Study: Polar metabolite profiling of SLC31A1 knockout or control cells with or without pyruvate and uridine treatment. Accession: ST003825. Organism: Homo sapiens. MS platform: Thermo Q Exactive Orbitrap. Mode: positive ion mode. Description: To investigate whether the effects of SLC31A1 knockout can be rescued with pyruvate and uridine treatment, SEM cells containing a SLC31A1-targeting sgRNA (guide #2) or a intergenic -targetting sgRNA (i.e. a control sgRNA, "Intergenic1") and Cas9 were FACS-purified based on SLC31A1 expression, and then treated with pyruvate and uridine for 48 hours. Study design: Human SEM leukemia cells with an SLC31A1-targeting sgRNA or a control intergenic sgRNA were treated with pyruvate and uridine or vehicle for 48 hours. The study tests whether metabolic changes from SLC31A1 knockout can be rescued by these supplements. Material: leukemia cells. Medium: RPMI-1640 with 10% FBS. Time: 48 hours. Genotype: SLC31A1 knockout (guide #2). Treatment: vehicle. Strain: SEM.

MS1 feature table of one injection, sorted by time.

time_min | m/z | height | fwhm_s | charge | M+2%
10.08 | 386.118 | 9.6e4 | 23 | - | -
10.08 | 309.092 | 5.3e4 | 14 | - | -
10.08 | 349.134 | 4.9e4 | 9 | - | -
10.08 | 215.066 | 3.7e4 | 6 | - | -
10.11 | 248.076 | 3.5e5 | 18 | - | -
10.11 | 231.011 | 3.1e5 | 11 | - | -
10.11 | 439.019 | 1.2e5 | 11 | - | -
10.11 | 595.112 | 8.3e4 | 14 | - | -
10.11 | 422.128 | 8.3e4 | 21 | - | -
10.11 | 235.092 | 8.2e4 | 24 | - | -
10.11 | 250.111 | 5.4e4 | 17 | - | -
10.11 | 310.124 | 5.3e4 | 11 | - | -
10.11 | 247.056 | 4.5e4 | 18 | - | -
10.11 | 386.128 | 3.5e4 | 17 | - | -
10.13 | 206.066 | 1.1e5 | 41 | - | -
10.13 | 379.133 | 7.7e4 | 18 | - | -
10.13 | 187.071 | 5.9e4 | 15 | - | -
10.13 | 481.098 | 5.4e4 | 20 | - | -
10.13 | 234.061 | 5.2e4 | 42 | - | -
10.13 | 171.040 | 5.0e4 | 44 | - | -
10.13 | 300.092 | 4.6e4 | 8 | - | -
10.13 | 297.059 | 4.5e4 | 24 | - | -
10.13 | 290.087 | 4.0e4 | 11 | - | -
10.13 | 183.076 | 3.7e4 | 14 | - | -
10.13 | 183.029 | 3.2e4 | 14 | - | -
10.16 | 266.087 | 3.6e5 | 74 | 1 | -
10.16 | 137.046 | 2.8e5 | 12 | - | -
10.16 | 366.071 | 6.9e4 | 17 | - | -
10.16 | 405.099 | 6.7e4 | 50 | - | -
10.16 | 425.092 | 6.1e4 | 29 | - | -
10.16 | 514.120 | 5.4e4 | 14 | - | -
10.16 | 359.069 | 5.0e4 | 14 | - | -
10.16 | 360.091 | 4.3e4 | 38 | - | -
10.16 | 195.003 | 3.9e4 | 12 | - | -
10.16 | 452.321 | 3.8e4 | 23 | - | -
10.16 | 340.026 | 3.7e4 | 8 | - | -
10.16 | 420.084 | 3.7e4 | 18 | - | -
10.18 | 349.053 | 4.1e5 | 14 | - | -
10.18 | 363.052 | 1.8e5 | 21 | - | -
10.18 | 204.050 | 1.5e5 | 14 | - | -
10.18 | 246.061 | 1.4e5 | 42 | - | -
10.18 | 277.139 | 7.7e4 | 9 | - | -
10.18 | 381.041 | 7.1e4 | 23 | - | -
10.18 | 250.056 | 3.9e4 | 14 | - | -
10.18 | 137.035 | 3.7e4 | 21 | - | -
10.21 | 358.097 | 1.9e5 | 48 | - | -
10.21 | 236.076 | 9.3e4 | 72 | - | -
10.21 | 209.003 | 7.0e4 | 30 | - | -
10.21 | 388.144 | 6.8e4 | 32 | - | -
10.21 | 315.070 | 3.8e4 | 15 | - | -
10.21 | 166.050 | 3.5e4 | 11 | - | -
10.23 | 221.077 | 1.7e5 | 14 | - | -
10.23 | 401.070 | 1.4e5 | 18 | - | -
10.23 | 262.103 | 7.8e4 | 33 | - | -
10.23 | 529.082 | 5.9e4 | 26 | - | -
10.23 | 201.051 | 4.1e4 | 6 | - | -
10.26 | 433.094 | 1.6e5 | 47 | 1 | -
10.26 | 142.026 | 6.8e4 | 17 | - | -
10.26 | 228.050 | 5.2e4 | 23 | - | -
10.26 | 390.063 | 4.7e4 | 33 | - | -
10.26 | 241.155 | 3.7e4 | 20 | - | -
10.26 | 146.045 | 3.7e4 | 9 | - | -
10.28 | 314.108 | 2.4e5 | 41 | - | -
10.28 | 335.096 | 9.6e4 | 36 | - | -
10.28 | 284.097 | 5.9e4 | 59 | - | -
10.28 | 488.002 | 4.5e4 | 8 | - | -
10.31 | 391.086 | 3.4e5 | 35 | 1 | -
10.31 | 172.024 | 1.1e5 | 20 | - | -
10.31 | 390.102 | 1.1e5 | 67 | - | -
10.31 | 207.061 | 6.5e4 | 33 | - | -
10.31 | 402.124 | 4.5e4 | 9 | - | -
10.31 | 211.024 | 3.9e4 | 14 | - | -
10.34 | 353.107 | 1.1e5 | 32 | - | -
10.34 | 346.039 | 4.6e4 | 6 | - | -
10.34 | 234.097 | 4.4e4 | 17 | - | -
10.34 | 136.022 | 4.3e4 | 6 | - | -
10.36 | 112.050 | 7.5e4 | 12 | - | -
10.36 | 360.054 | 5.9e4 | 24 | - | -
10.36 | 300.038 | 3.7e4 | 14 | - | -
10.36 | 362.118 | 3.2e4 | 12 | - | -
10.39 | 314.074 | 1.2e5 | 15 | - | -
10.39 | 314.134 | 7.3e4 | 65 | - | -
10.39 | 482.113 | 6.8e4 | 33 | - | -
10.39 | 357.054 | 6.5e4 | 8 | - | -
10.39 | 186.196 | 3.4e4 | 15 | - | -
10.41 | 463.071 | 1.4e5 | 20 | - | -
10.41 | 248.087 | 7.3e4 | 18 | - | -
10.41 | 243.026 | 7.2e4 | 18 | - | -
10.41 | 350.107 | 6.2e4 | 61 | - | -
10.41 | 182.077 | 4.6e4 | 30 | - | -
10.41 | 330.064 | 3.8e4 | 11 | - | -
10.41 | 468.133 | 3.5e4 | 15 | - | -
10.44 | 484.128 | 1.4e5 | 23 | - | -
10.44 | 386.093 | 8.5e4 | 24 | - | -
10.44 | 440.102 | 8.2e4 | 30 | - | -
10.44 | 331.065 | 5.4e4 | 55 | - | -
10.44 | 304.102 | 5.1e4 | 15 | - | -
10.44 | 385.026 | 5.0e4 | 8 | - | -
10.44 | 618.146 | 4.8e4 | 12 | - | -
10.44 | 290.145 | 4.4e4 | 8 | - | -
